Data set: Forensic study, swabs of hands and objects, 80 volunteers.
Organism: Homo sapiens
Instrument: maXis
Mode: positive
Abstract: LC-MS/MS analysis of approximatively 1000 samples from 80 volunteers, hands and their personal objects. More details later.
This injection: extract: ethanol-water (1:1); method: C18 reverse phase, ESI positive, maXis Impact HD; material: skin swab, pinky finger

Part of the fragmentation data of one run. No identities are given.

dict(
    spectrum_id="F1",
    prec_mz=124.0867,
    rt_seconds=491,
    mz_values=[85.0430, 124.0868],
    intensity_values=[77, 999]
)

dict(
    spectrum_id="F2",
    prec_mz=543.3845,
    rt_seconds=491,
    mz_values=[173.0011, 190.8996, 227.0630, 277.1388, 299.0222, 303.1752, 311.1499, 321.2309, 325.9798, 329.2432, 347.0142, 394.3924, 402.1920, 414.9208, 471.8351, 482.7137, 483.1768, 508.4540, 517.7841, 533.9804, 541.0873, 543.3839],
    intensity_values=[77, 73, 121, 92, 105, 119, 98, 84, 59, 65, 115, 56, 105, 127, 90, 86, 109, 79, 82, 77, 140, 999]
)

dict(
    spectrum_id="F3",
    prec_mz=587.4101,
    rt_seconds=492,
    mz_values=[149.0971, 172.1080, 184.8860, 201.0872, 265.1622, 268.0217, 284.8059, 285.8300, 307.0991, 319.1535, 372.9245, 406.9540, 420.8945, 424.7410, 447.1732, 453.2978, 457.3785, 474.3602, 517.0515, 538.8423, 549.2236, 587.4185],
    intensity_values=[403, 449, 356, 349, 550, 364, 573, 372, 364, 341, 318, 310, 333, 318, 333, 395, 418, 434, 488, 318, 372, 999]
)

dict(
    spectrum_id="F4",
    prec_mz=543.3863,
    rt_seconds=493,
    mz_values=[186.1233, 265.1623, 280.9043, 301.1952, 349.1987, 373.1472, 377.2635, 379.2120, 402.0923, 406.9541, 422.2007, 426.7303, 441.4620, 490.1628, 495.7150, 497.4204, 517.8112, 524.8965, 527.2218, 540.4170, 541.4712, 543.3872],
    intensity_values=[208, 205, 138, 149, 115, 149, 127, 169, 124, 113, 146, 141, 110, 144, 113, 124, 115, 205, 144, 144, 144, 999]
)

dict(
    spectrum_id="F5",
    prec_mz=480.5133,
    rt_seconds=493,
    mz_values=[175.0255, 216.9165, 252.9346, 256.2715, 263.1140, 265.1914, 284.8126, 293.1491, 302.8292, 358.7581, 362.6544, 391.3388, 399.8433, 415.1436, 416.9520, 435.0657, 437.2577, 446.8496, 451.3995, 457.2510, 478.2692, 480.5063],
    intensity_values=[204, 263, 281, 241, 254, 213, 254, 259, 200, 182, 254, 286, 191, 223, 304, 218, 277, 191, 291, 223, 218, 999]
)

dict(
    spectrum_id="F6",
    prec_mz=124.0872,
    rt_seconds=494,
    mz_values=[95.9338, 124.0879],
    intensity_values=[147, 999]
)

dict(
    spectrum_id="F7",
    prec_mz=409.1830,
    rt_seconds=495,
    mz_values=[97.1016, 101.0648, 114.1489, 116.0525, 128.1395, 151.0087, 172.1136, 173.1185, 174.1148, 200.8647, 204.0871, 205.0845, 206.0849, 254.0995, 270.8869, 321.8727, 324.7930, 342.4230, 353.2260, 384.9474, 407.2711, 407.3018],
    intensity_values=[144, 164, 128, 140, 91, 120, 999, 159, 142, 82, 245, 135, 91, 106, 106, 106, 135, 132, 113, 116, 91, 84]
)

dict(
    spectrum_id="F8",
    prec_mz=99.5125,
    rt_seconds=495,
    mz_values=[88.0032, 97.0118, 98.0092],
    intensity_values=[999, 934, 934]
)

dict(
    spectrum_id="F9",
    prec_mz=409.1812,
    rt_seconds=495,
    mz_values=[116.0578, 128.1485, 151.0063, 172.1149, 173.1188, 174.1050, 175.1150, 184.8780, 187.0520, 200.7886, 204.0616, 204.0886, 204.1177, 205.0896, 205.1357, 214.9186, 223.1204, 254.1471, 282.2788, 296.9839, 390.8358, 391.3547],
    intensity_values=[128, 113, 110, 999, 259, 202, 118, 92, 100, 146, 156, 277, 95, 87, 128, 149, 115, 220, 143, 143, 100, 125]
)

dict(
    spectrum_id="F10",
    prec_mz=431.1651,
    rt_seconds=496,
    mz_values=[117.0513, 125.0374, 127.1513, 151.0185, 168.0355, 172.1149, 173.1241, 190.8969, 213.0140, 227.0741, 228.0822, 240.9896, 244.8127, 255.1876, 289.1975, 303.8646, 315.6899, 357.2463, 397.3432, 400.2769, 428.3079, 429.2721],
    intensity_values=[592, 674, 743, 662, 650, 999, 616, 581, 558, 941, 790, 534, 650, 639, 581, 778, 534, 627, 790, 627, 534, 604]
)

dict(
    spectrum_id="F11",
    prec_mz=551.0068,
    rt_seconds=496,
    mz_values=[95.0131, 132.0163, 141.0601, 190.8942, 247.9298, 270.3114, 328.8323, 406.0244, 411.9421, 446.7112, 519.0064, 528.4872, 528.9946, 537.5145, 537.9742, 538.0025, 538.9626, 539.5950, 540.0061, 547.8412, 549.3404, 549.4709],
    intensity_values=[515, 652, 505, 642, 589, 631, 936, 589, 610, 589, 526, 473, 999, 557, 810, 515, 579, 589, 494, 620, 536, 547]
)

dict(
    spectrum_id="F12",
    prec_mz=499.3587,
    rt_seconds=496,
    mz_values=[109.0941, 158.9695, 171.1055, 216.9986, 236.9333, 243.1050, 267.0399, 320.8642, 332.7407, 346.7737, 351.2040, 420.7439, 434.6969, 451.0619, 451.3575, 452.7311, 455.3191, 458.2294, 465.9253, 475.4001, 477.0833, 497.3603],
    intensity_values=[896, 930, 913, 706, 999, 913, 965, 844, 844, 758, 844, 879, 982, 827, 913, 775, 896, 775, 879, 689, 930, 965]
)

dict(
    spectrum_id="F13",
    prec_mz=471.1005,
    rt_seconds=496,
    mz_values=[80.9487, 164.9166, 168.8921, 172.1131, 242.8509, 274.8470, 286.0184, 311.1360, 337.1062, 351.2040, 354.6772, 361.0248, 376.8082, 403.7724, 404.9156, 413.2706, 431.1697, 469.3083, 469.3689, 469.4031, 471.0971, 471.1021],
    intensity_values=[401, 355, 276, 624, 289, 368, 296, 263, 250, 388, 243, 302, 309, 315, 276, 276, 999, 309, 283, 329, 670, 381]
)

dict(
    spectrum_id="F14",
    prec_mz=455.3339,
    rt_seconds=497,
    mz_values=[77.9227, 121.0704, 136.8515, 146.9205, 149.0558, 161.1170, 167.1706, 202.0354, 213.2054, 229.0984, 246.0114, 263.0107, 284.8025, 318.9333, 341.2172, 371.1530, 381.3595, 386.9349, 387.2517, 401.8052, 453.2215, 455.3354],
    intensity_values=[93, 66, 59, 82, 98, 69, 77, 69, 65, 70, 92, 84, 63, 58, 76, 58, 58, 58, 69, 65, 60, 999]
)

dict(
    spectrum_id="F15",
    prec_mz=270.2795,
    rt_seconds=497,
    mz_values=[133.0827, 183.1950, 184.8886, 250.9845],
    intensity_values=[999, 539, 526, 381]
)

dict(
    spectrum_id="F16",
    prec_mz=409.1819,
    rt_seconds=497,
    mz_values=[82.9461, 112.0959, 116.0531, 126.1646, 165.9494, 172.1151, 172.1445, 172.9069, 173.1241, 186.2290, 204.0823, 232.2019, 239.1198, 258.9835, 272.9912, 280.0253, 343.1367, 343.8072, 345.1761, 348.0369, 396.9229, 407.2507],
    intensity_values=[98, 55, 138, 55, 75, 999, 154, 25, 151, 143, 231, 131, 118, 68, 146, 50, 91, 73, 121, 164, 45, 60]
)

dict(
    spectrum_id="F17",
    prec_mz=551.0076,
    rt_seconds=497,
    mz_values=[95.0072, 115.9622, 135.0044, 235.7870, 246.9196, 267.9077, 286.8424, 298.3487, 307.1408, 317.1182, 318.8552, 321.9473, 347.2696, 385.3568, 407.7483, 413.7917, 527.9979, 530.4857, 536.9841, 538.0026, 539.4833, 540.0241],
    intensity_values=[631, 505, 515, 558, 673, 673, 747, 589, 662, 558, 579, 599, 673, 652, 694, 610, 999, 505, 526, 526, 589, 589]
)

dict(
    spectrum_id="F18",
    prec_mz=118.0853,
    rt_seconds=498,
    mz_values=[94.9414, 112.9689, 113.9684, 118.0857],
    intensity_values=[233, 136, 47, 999]
)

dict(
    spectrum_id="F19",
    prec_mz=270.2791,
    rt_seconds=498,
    mz_values=[97.1054, 98.1011, 101.1226, 154.0133, 157.1299, 225.0393, 232.0715, 252.2645, 252.9754, 267.0720, 270.2793],
    intensity_values=[185, 111, 135, 108, 111, 123, 77, 164, 111, 140, 999]
)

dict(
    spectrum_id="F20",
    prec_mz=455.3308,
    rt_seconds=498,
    mz_values=[171.0012, 190.0214, 195.0970, 203.9413, 233.8282, 242.8412, 244.1720, 269.0247, 299.1559, 313.1163, 333.9777, 410.7601, 412.7608, 414.2848, 415.1917, 417.3250, 421.3836, 430.7553, 433.7476, 439.3422, 453.3161, 455.3278],
    intensity_values=[119, 161, 107, 133, 113, 116, 113, 110, 138, 155, 127, 181, 141, 113, 110, 150, 130, 116, 121, 124, 353, 999]
)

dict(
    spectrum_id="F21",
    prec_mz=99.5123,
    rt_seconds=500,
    mz_values=[88.0032, 90.1079, 97.0126, 98.0108],
    intensity_values=[674, 537, 949, 999]
)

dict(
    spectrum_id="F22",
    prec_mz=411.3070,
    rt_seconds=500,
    mz_values=[116.0619, 141.0812, 172.1105, 173.1108, 179.1255, 199.9752, 216.9076, 219.0560, 248.8538, 280.8909, 293.1490, 305.6689, 313.2784, 317.0757, 325.7823, 335.0651, 345.2167, 350.1837, 362.1471, 372.7363, 409.2711, 411.3091],
    intensity_values=[92, 130, 121, 51, 76, 94, 126, 53, 71, 57, 83, 57, 101, 87, 59, 69, 80, 50, 50, 59, 69, 999]
)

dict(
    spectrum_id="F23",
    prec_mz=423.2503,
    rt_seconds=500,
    mz_values=[130.9926, 155.0353, 158.9938, 170.9925, 174.9827, 190.9948, 191.0204, 193.0147, 201.0073, 217.0277, 241.0758, 279.1504, 341.2018, 359.2044, 361.1945, 377.2216, 379.2254, 385.2943, 395.2327, 396.2283, 400.2314, 401.2197],
    intensity_values=[394, 440, 730, 624, 835, 394, 460, 644, 480, 401, 421, 690, 677, 427, 486, 736, 664, 500, 999, 624, 907, 677]
)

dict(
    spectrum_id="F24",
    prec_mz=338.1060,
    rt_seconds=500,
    mz_values=[80.9451, 86.0985, 109.0981, 117.0706, 125.1284, 135.0090, 160.9152, 167.9864, 182.8857, 183.0282, 205.0445, 247.0945, 252.2837, 263.9400, 295.0240, 299.1733, 303.1994, 317.1819, 331.2155, 335.9791, 336.1358, 338.1052],
    intensity_values=[355, 470, 512, 503, 487, 404, 396, 363, 470, 404, 437, 545, 462, 470, 495, 437, 404, 743, 413, 743, 314, 999]
)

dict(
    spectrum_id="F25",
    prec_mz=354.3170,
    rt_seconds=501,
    mz_values=[77.0059, 113.0386, 123.1130, 127.0973, 131.0883, 147.0859, 158.9668, 179.0031, 204.1743, 223.1082, 241.1405, 271.2466, 296.1073, 313.2878, 313.3205, 330.1599, 331.2971, 332.3001, 333.0123, 333.2873, 334.3631, 354.3124],
    intensity_values=[127, 132, 132, 184, 292, 148, 137, 132, 220, 135, 142, 145, 148, 298, 135, 153, 999, 344, 155, 357, 129, 254]
)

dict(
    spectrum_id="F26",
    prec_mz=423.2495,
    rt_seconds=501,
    mz_values=[126.9719, 130.9448, 173.0131, 174.9950, 178.0071, 190.0051, 191.0137, 199.0093, 203.0878, 214.0450, 215.1020, 291.1510, 341.1911, 358.2220, 359.2008, 384.9548, 395.2296, 397.2246, 400.2393, 400.2804, 401.2487, 421.2249],
    intensity_values=[306, 296, 457, 326, 331, 291, 367, 381, 286, 367, 346, 336, 417, 306, 447, 336, 999, 316, 361, 316, 301, 391]
)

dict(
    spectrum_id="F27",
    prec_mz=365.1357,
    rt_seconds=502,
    mz_values=[135.1014, 150.9719, 165.0798, 195.1193, 204.9448, 226.9498, 232.0959, 237.0524, 241.0387, 242.8475, 282.9669, 285.2722, 310.1197, 319.2812, 321.2984, 336.0410, 337.7485, 340.2961, 347.1917, 347.8884, 363.2677, 363.3738],
    intensity_values=[594, 492, 347, 941, 666, 738, 984, 434, 434, 521, 999, 753, 579, 970, 796, 724, 622, 391, 637, 579, 796, 492]
)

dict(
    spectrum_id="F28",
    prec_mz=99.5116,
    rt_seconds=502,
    mz_values=[88.0058, 88.9998, 94.9432, 97.0084, 97.9534, 98.0039],
    intensity_values=[619, 388, 413, 578, 487, 999]
)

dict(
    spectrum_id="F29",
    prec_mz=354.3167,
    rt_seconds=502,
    mz_values=[85.0978, 95.0788, 97.1249, 99.0619, 111.1222, 117.0754, 117.0962, 131.0885, 147.0902, 162.9057, 230.1584, 257.2362, 283.2342, 310.9741, 313.2971, 314.2621, 327.1395, 331.3031, 332.3038, 333.3112, 349.3045, 354.3180],
    intensity_values=[146, 134, 151, 229, 160, 148, 129, 284, 134, 131, 148, 175, 146, 153, 277, 146, 134, 999, 330, 210, 194, 631]
)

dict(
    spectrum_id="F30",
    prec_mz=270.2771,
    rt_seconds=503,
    mz_values=[135.9204, 191.1245, 203.0621, 225.0362, 230.1494, 249.1546, 263.8589, 270.2769],
    intensity_values=[131, 118, 109, 115, 179, 207, 118, 999]
)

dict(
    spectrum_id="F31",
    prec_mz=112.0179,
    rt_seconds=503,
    mz_values=[87.9975, 97.0074, 99.9486, 99.9725, 100.0138, 100.1057, 100.8529, 101.0147, 109.0215, 109.0730, 110.0224],
    intensity_values=[685, 732, 360, 279, 837, 383, 395, 976, 999, 349, 779]
)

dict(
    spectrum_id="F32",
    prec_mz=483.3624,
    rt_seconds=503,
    mz_values=[90.9760, 132.0982, 151.1135, 203.0706, 233.0809, 262.9394, 302.8218, 310.8269, 327.2007, 376.2712, 401.4182, 416.7889, 418.2593, 419.2397, 440.0214, 443.2718, 448.2240, 462.0875, 480.5109, 481.1114, 481.5110, 483.3642],
    intensity_values=[146, 146, 135, 122, 146, 149, 115, 125, 180, 135, 200, 176, 122, 213, 115, 176, 81, 78, 413, 135, 572, 999]
)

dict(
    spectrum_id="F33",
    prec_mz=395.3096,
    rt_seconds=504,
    mz_values=[82.9442, 90.9779, 127.1107, 191.0641, 203.0268, 251.9236, 293.1146, 331.1753, 336.2921, 337.1092, 351.8332, 353.2739, 356.4119, 356.8436, 373.2043, 373.7882, 373.8190, 378.9250, 379.4012, 393.2044, 393.2556, 395.3130],
    intensity_values=[191, 208, 102, 233, 187, 145, 155, 290, 230, 78, 208, 321, 81, 134, 162, 187, 131, 148, 201, 95, 92, 999]
)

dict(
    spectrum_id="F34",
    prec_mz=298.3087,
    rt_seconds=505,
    mz_values=[113.0978, 123.0425, 149.1286, 184.8841, 186.8806, 226.1412, 228.8998, 233.9347, 237.2146, 240.9584, 251.9049, 256.2522, 256.9090, 257.2588, 258.9162, 269.9190, 274.1024, 280.8908, 298.3069],
    intensity_values=[91, 95, 97, 115, 103, 81, 73, 57, 118, 75, 128, 45, 128, 101, 93, 97, 69, 130, 999]
)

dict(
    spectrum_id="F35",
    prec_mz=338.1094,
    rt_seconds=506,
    mz_values=[148.1059, 185.1508, 210.1166, 218.1654, 218.8941, 221.1144, 256.2720, 279.1212, 291.8910, 298.2994, 298.8983, 303.9024, 319.2883, 334.7558, 335.9098, 336.1102, 336.4055, 338.1122],
    intensity_values=[485, 389, 331, 411, 316, 573, 389, 154, 500, 323, 257, 331, 389, 213, 323, 103, 235, 999]
)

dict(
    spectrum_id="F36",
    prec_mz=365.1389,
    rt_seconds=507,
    mz_values=[158.9644, 161.0389, 184.8977, 202.8642, 219.0237, 240.9555, 250.1507, 252.8777, 286.8358, 289.2244, 294.8739, 305.2625, 306.1002, 312.3257, 320.8462, 325.1620, 360.8698, 363.1732, 363.2944, 365.1425],
    intensity_values=[255, 209, 296, 178, 199, 153, 209, 321, 331, 194, 168, 184, 204, 347, 143, 199, 122, 347, 122, 999]
)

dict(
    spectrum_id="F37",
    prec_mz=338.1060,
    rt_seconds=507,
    mz_values=[101.0588, 151.1088, 154.9326, 182.8992, 217.0395, 252.0754, 268.3050, 280.2916, 281.7812, 291.1750, 296.8536, 298.8744, 301.9789, 308.8923, 319.1891, 321.2986, 325.1297, 336.1760, 336.2599, 338.1101],
    intensity_values=[550, 623, 449, 541, 247, 348, 376, 174, 321, 476, 293, 293, 440, 284, 302, 568, 467, 302, 376, 999]
)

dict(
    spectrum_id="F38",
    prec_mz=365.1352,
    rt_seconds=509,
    mz_values=[95.0828, 116.0661, 126.1422, 148.0744, 174.9543, 182.9018, 243.0923, 252.8775, 277.0096, 286.0920, 293.8981, 296.8671, 305.0817, 307.2208, 309.1472, 341.9665, 349.1316, 358.1707, 363.1805, 363.2224, 363.3964, 365.1323],
    intensity_values=[306, 293, 346, 293, 193, 273, 366, 260, 213, 266, 213, 193, 300, 273, 266, 360, 346, 213, 393, 440, 360, 999]
)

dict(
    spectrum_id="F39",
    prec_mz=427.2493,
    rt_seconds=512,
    mz_values=[174.0614, 178.9986, 194.9951, 198.9910, 213.0106, 214.9823, 216.9659, 216.9923, 217.0304, 228.9984, 242.8473, 247.0724, 260.1233, 261.0058, 283.1506, 292.1387, 405.0669, 424.4823, 425.2595, 425.2914, 425.3692, 427.2545],
    intensity_values=[169, 359, 498, 322, 202, 325, 212, 219, 199, 262, 212, 173, 186, 173, 176, 209, 176, 186, 189, 239, 206, 999]
)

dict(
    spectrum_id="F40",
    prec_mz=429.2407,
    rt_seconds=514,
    mz_values=[77.9192, 109.1055, 111.1172, 144.0790, 158.9668, 164.9802, 167.0600, 190.0160, 194.9903, 196.0088, 226.9520, 243.0737, 257.0802, 280.9241, 285.2789, 338.3369, 344.8104, 362.9343, 390.3599, 394.3842, 426.4918, 427.2760],
    intensity_values=[489, 808, 542, 999, 521, 617, 489, 542, 691, 574, 648, 446, 510, 468, 478, 489, 521, 521, 489, 457, 500, 553]
)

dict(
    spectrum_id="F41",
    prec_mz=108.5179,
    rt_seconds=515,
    mz_values=[81.3857, 87.0047, 100.5101],
    intensity_values=[839, 826, 999]
)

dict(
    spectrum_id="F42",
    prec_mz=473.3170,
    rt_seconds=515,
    mz_values=[163.0761, 171.1342, 172.1577, 181.9516, 200.0654, 200.9563, 203.0747, 249.0725, 267.0887, 267.8658, 300.8402, 305.1310, 307.1516, 326.8744, 347.0070, 361.1936, 372.9018, 395.4514, 404.8998, 417.2498, 433.2849, 471.5160],
    intensity_values=[239, 338, 245, 270, 276, 276, 250, 525, 364, 250, 276, 494, 343, 229, 250, 999, 281, 234, 234, 359, 323, 343]
)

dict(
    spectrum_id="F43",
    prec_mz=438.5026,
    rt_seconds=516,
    mz_values=[80.9488, 165.0520, 168.0459, 176.9534, 189.1651, 207.0593, 207.1022, 264.9360, 297.1622, 307.1134, 318.8485, 344.7704, 346.7849, 356.8370, 369.2029, 369.8219, 372.7982, 374.1967, 392.4765, 397.3077, 436.7885, 438.5036],
    intensity_values=[60, 58, 84, 77, 106, 80, 77, 79, 72, 73, 85, 84, 61, 70, 61, 89, 65, 39, 48, 82, 51, 999]
)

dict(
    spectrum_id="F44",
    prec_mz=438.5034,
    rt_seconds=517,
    mz_values=[101.0729, 135.1202, 149.0221, 153.1662, 178.1242, 191.0015, 242.2784, 251.8959, 271.3159, 274.9330, 279.2081, 281.1280, 314.8537, 317.8343, 363.6588, 372.1923, 373.2361, 376.0642, 380.8828, 425.2539, 436.3693, 438.5044],
    intensity_values=[59, 79, 47, 47, 52, 47, 51, 52, 49, 56, 52, 46, 59, 57, 60, 56, 53, 61, 50, 53, 55, 999]
)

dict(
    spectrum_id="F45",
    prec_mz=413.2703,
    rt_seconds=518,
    mz_values=[80.9434, 164.8785, 172.1291, 203.0118, 210.0219, 225.2219, 241.8763, 265.1724, 284.8270, 287.2336, 301.1335, 308.8369, 317.8378, 347.1702, 372.1577, 372.2651, 389.7876, 393.2884, 407.3036, 410.4712, 411.2928, 413.2726],
    intensity_values=[418, 365, 358, 276, 239, 336, 283, 410, 440, 261, 320, 291, 470, 283, 209, 492, 477, 209, 343, 246, 999, 969]
)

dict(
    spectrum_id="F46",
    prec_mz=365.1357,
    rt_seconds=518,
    mz_values=[90.9782, 163.8972, 169.0369, 210.0911, 226.9555, 251.1298, 301.2060, 329.8139, 330.3773, 332.2082, 363.2760, 365.1305],
    intensity_values=[298, 397, 357, 139, 212, 390, 284, 112, 40, 351, 318, 999]
)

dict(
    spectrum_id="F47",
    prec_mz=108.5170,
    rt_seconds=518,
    mz_values=[86.5048, 98.0118, 98.5129],
    intensity_values=[578, 999, 636]
)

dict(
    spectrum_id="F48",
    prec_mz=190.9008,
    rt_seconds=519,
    mz_values=[87.9753, 104.0117, 110.0971, 180.0180, 180.8778, 190.8969],
    intensity_values=[542, 531, 627, 244, 595, 999]
)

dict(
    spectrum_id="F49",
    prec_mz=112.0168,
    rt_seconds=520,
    mz_values=[88.0035, 95.0633, 97.0102, 98.9910, 99.9069, 100.0142, 100.8788, 106.0098, 108.8655, 110.0153],
    intensity_values=[999, 730, 842, 584, 651, 730, 337, 909, 236, 819]
)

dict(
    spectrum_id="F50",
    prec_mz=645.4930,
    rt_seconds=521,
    mz_values=[108.0875, 109.1000, 133.0847, 162.0366, 163.9629, 203.1301, 283.2776, 316.8523, 325.1292, 329.0046, 346.7877, 349.2464, 365.1337, 408.8483, 467.3671, 477.1473, 551.3210, 580.0557, 581.8428, 642.4526, 643.4510, 645.5018],
    intensity_values=[747, 477, 468, 441, 567, 486, 657, 630, 414, 468, 504, 423, 531, 459, 459, 513, 495, 468, 432, 531, 423, 999]
)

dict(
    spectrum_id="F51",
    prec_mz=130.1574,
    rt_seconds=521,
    mz_values=[87.9136, 111.0204, 111.1276, 116.9887, 126.9718, 128.0492, 130.1575],
    intensity_values=[317, 835, 74, 270, 196, 317, 999]
)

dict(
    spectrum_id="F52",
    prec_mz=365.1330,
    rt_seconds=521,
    mz_values=[138.1030, 170.0485, 170.9960, 227.9442, 238.1001, 245.8460, 251.1701, 265.1295, 287.1149, 296.8669, 309.1680, 323.8795, 327.0570, 335.1994, 345.2422, 350.3135, 363.1007, 363.1613, 363.2560, 365.1368],
    intensity_values=[297, 256, 198, 239, 161, 186, 145, 132, 252, 153, 157, 83, 161, 198, 210, 153, 165, 157, 169, 999]
)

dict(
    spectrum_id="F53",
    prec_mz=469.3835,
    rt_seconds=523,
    mz_values=[83.0874, 93.0700, 116.0513, 209.1124, 235.0035, 249.1207, 274.8043, 288.8461, 291.1209, 303.8509, 307.1133, 312.9551, 346.1041, 350.7386, 361.1231, 375.1932, 421.3314, 431.0203, 447.7413, 461.9862, 467.2902, 469.3888],
    intensity_values=[80, 98, 159, 102, 80, 81, 112, 75, 83, 83, 85, 127, 103, 87, 112, 83, 90, 75, 83, 75, 83, 999]
)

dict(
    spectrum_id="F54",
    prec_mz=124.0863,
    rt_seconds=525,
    mz_values=[122.9565, 123.0903, 123.9662, 124.0419, 124.0868],
    intensity_values=[43, 180, 49, 72, 999]
)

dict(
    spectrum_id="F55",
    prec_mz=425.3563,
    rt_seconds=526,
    mz_values=[86.1003, 90.9723, 116.9845, 127.1152, 155.1032, 164.0903, 182.8964, 184.8850, 187.0165, 189.0063, 231.0673, 252.8839, 310.8324, 321.2307, 324.3199, 379.7810, 382.9254, 385.1810, 403.7879, 411.7722, 423.2016, 425.3556],
    intensity_values=[132, 104, 91, 143, 145, 145, 136, 121, 128, 117, 110, 123, 130, 110, 97, 128, 99, 138, 93, 93, 164, 999]
)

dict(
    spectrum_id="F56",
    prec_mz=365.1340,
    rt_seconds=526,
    mz_values=[126.8800, 137.0632, 163.0835, 181.9513, 184.8804, 184.9021, 203.1133, 226.9447, 251.0537, 252.8522, 253.9281, 283.1676, 296.8500, 298.8570, 299.0598, 320.8531, 323.2540, 324.1195, 339.8121, 363.1691, 363.2487, 365.1395],
    intensity_values=[331, 370, 291, 172, 370, 278, 192, 284, 404, 377, 344, 278, 404, 212, 218, 311, 324, 218, 357, 291, 205, 999]
)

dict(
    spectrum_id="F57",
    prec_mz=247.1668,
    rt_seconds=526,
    mz_values=[80.9504, 97.0996, 124.0874, 132.0526, 181.9996, 206.1104, 206.1303, 222.9805],
    intensity_values=[414, 429, 999, 363, 496, 281, 400, 363]
)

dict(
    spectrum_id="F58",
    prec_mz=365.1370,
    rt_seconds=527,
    mz_values=[97.0663, 151.0110, 188.9871, 196.8558, 196.9200, 226.9520, 226.9760, 232.0504, 252.8712, 255.0539, 279.0049, 292.8120, 309.1192, 313.2783, 324.0658, 343.1771, 349.3136, 363.1777, 363.1942, 363.2013, 363.3457, 365.1326],
    intensity_values=[310, 408, 422, 324, 408, 422, 310, 239, 443, 289, 317, 598, 443, 253, 443, 267, 281, 373, 274, 542, 387, 999]
)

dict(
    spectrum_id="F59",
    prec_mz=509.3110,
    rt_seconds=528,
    mz_values=[81.0596, 111.1194, 133.0826, 165.9289, 166.0851, 177.1065, 216.9222, 232.1231, 235.2074, 249.1141, 269.2499, 278.8057, 291.9724, 308.9550, 318.7932, 340.9124, 344.0283, 358.7315, 382.8087, 423.9094, 470.8163, 472.1630],
    intensity_values=[785, 757, 941, 913, 885, 870, 770, 941, 999, 999, 685, 828, 971, 770, 856, 728, 828, 813, 799, 941, 656, 941]
)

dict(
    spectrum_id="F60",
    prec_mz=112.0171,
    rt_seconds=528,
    mz_values=[92.9337, 97.0030, 97.9495, 99.9149, 100.0114, 100.1296, 101.0114, 101.1126, 102.9438, 106.0160, 108.8760, 109.0164, 110.0171],
    intensity_values=[134, 510, 268, 174, 476, 127, 670, 121, 329, 724, 114, 892, 999]
)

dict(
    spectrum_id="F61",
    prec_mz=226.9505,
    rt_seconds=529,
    mz_values=[90.9768, 90.9950, 98.9634, 116.9544, 116.9694, 123.0755, 124.9972, 143.9646, 145.9582, 158.9600, 161.9703, 162.9667, 186.2262, 187.0980, 226.9519],
    intensity_values=[999, 262, 257, 257, 115, 218, 120, 279, 306, 71, 366, 240, 65, 322, 213]
)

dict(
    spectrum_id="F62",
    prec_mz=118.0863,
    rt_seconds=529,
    mz_values=[98.0164, 118.0867],
    intensity_values=[221, 999]
)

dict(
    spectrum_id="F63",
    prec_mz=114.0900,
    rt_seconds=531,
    mz_values=[102.5128, 110.0157, 110.5167, 111.5128, 114.0908],
    intensity_values=[73, 192, 126, 367, 999]
)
